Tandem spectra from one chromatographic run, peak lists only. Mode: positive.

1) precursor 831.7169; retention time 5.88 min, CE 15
207.028 , 10
266.998 , 13
281.050 , 38
282.050 , 10
326.963 , 11
341.021 , 17
355.072 , 73
356.068 , 25
357.068 , 10
831.714 , 100

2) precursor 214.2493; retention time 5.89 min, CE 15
67.046 , 9
71.078 , 14
103.020 , 13
117.063 , 7
214.248 , 100

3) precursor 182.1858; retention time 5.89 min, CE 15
96.060 , 12
122.973 , 9
129.040 , 7
137.101 , 33
140.033 , 13
158.065 , 26
165.096 , 23
168.064 , 8
182.185 , 100

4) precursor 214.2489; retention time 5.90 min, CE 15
102.049 , 8
157.080 , 6
201.849 , 14
214.248 , 100

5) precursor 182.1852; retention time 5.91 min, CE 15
83.079 , 12
95.052 , 19
96.060 , 20
100.105 , 47
140.134 , 25
141.101 , 11
153.049 , 20
165.096 , 14
182.187 , 100

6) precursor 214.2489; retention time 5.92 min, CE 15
153.048 , 18
158.064 , 5
170.024 , 12
173.123 , 6
214.249 , 100

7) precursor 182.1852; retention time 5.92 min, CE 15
79.045 , 12
98.089 , 24
137.103 , 11
138.105 , 35
166.103 , 23
169.095 , 16
182.187 , 100

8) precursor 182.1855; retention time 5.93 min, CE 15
100.104 , 10
110.078 , 15
137.100 , 6
140.120 , 9
182.184 , 100

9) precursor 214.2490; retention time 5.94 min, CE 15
67.045 , 5
107.054 , 4
124.085 , 3
142.036 , 4
142.058 , 14
152.921 , 9
214.248 , 100

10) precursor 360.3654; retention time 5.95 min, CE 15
91.047 , 17
207.172 , 2
268.292 , 8
268.299 , 30
269.298 , 5
269.306 , 2
303.136 , 1
305.165 , 2
356.943 , 2
360.366 , 100

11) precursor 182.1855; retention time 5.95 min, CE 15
124.063 , 21
166.119 , 41
182.182 , 100
182.187 , 90

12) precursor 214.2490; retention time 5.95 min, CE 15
121.021 , 5
133.046 , 3
143.068 , 3
157.067 , 2
214.250 , 100

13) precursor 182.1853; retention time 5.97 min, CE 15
83.080 , 70
137.101 , 100
167.056 , 13

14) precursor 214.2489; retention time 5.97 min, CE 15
115.046 , 7
121.068 , 3
151.043 , 6
152.010 , 2
214.249 , 100

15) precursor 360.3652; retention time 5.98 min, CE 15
91.047 , 14
158.095 , 2
241.117 , 2
250.916 , 4
268.297 , 40
268.807 , 1
269.298 , 14
281.236 , 2
334.967 , 2
360.366 , 100

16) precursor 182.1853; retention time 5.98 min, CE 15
83.077 , 54
100.105 , 70
101.108 , 44
122.063 , 100
123.086 , 52
165.093 , 50
165.101 , 46
182.188 , 62

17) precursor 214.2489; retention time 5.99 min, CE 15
120.036 , 7
142.058 , 3
160.047 , 6
214.249 , 100

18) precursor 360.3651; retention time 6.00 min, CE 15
91.048 , 7
126.057 , 2
152.050 , 3
268.297 , 60
269.042 , 2
269.300 , 16
270.307 , 2
345.769 , 3
346.235 , 2
360.366 , 100

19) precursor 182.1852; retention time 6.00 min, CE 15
67.048 , 21
83.079 , 19
153.078 , 23
182.186 , 100

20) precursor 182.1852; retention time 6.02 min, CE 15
98.063 , 9
100.104 , 12
115.957 , 7
119.053 , 6
124.066 , 27
137.103 , 15
156.084 , 22
166.117 , 27
170.079 , 9
182.184 , 100

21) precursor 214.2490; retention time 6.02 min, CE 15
105.066 , 3
108.075 , 5
147.083 , 8
158.087 , 2
161.076 , 2
168.070 , 4
188.107 , 5
196.087 , 3
214.250 , 100

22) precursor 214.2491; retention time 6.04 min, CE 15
85.084 , 6
89.016 , 7
107.053 , 2
214.249 , 100

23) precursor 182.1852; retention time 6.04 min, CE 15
100.105 , 13
100.125 , 4
137.103 , 7
140.053 , 13
182.184 , 100

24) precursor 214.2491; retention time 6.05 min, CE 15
94.033 , 4
99.049 , 8
160.108 , 4
171.086 , 11
175.115 , 3
214.246 , 99
214.251 , 100

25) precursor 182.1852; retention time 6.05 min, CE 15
83.075 , 19
96.062 , 11
121.070 , 9
136.080 , 19
155.080 , 11
165.099 , 11
182.184 , 100

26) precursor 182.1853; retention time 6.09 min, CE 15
83.078 , 15
84.082 , 30
100.106 , 32
121.072 , 13
127.047 , 8
137.100 , 10
144.884 , 9
165.094 , 14
167.076 , 23
182.187 , 100

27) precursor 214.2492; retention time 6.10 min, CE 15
91.044 , 4
109.946 , 42
109.989 , 2
115.046 , 5
164.943 , 4
168.078 , 3
171.087 , 2
204.905 , 2
214.248 , 100

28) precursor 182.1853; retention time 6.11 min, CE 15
83.078 , 12
100.104 , 50
182.183 , 100
182.187 , 30

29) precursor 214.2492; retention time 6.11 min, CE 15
77.032 , 2
96.972 , 2
106.055 , 3
211.100 , 2
214.249 , 100

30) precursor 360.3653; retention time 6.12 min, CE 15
91.047 , 20
126.049 , 4
173.053 , 24
240.262 , 2
268.298 , 17
269.299 , 7
269.305 , 8
323.027 , 2
332.869 , 2
360.366 , 100

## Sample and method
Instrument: Waters SYNAPT G2-S
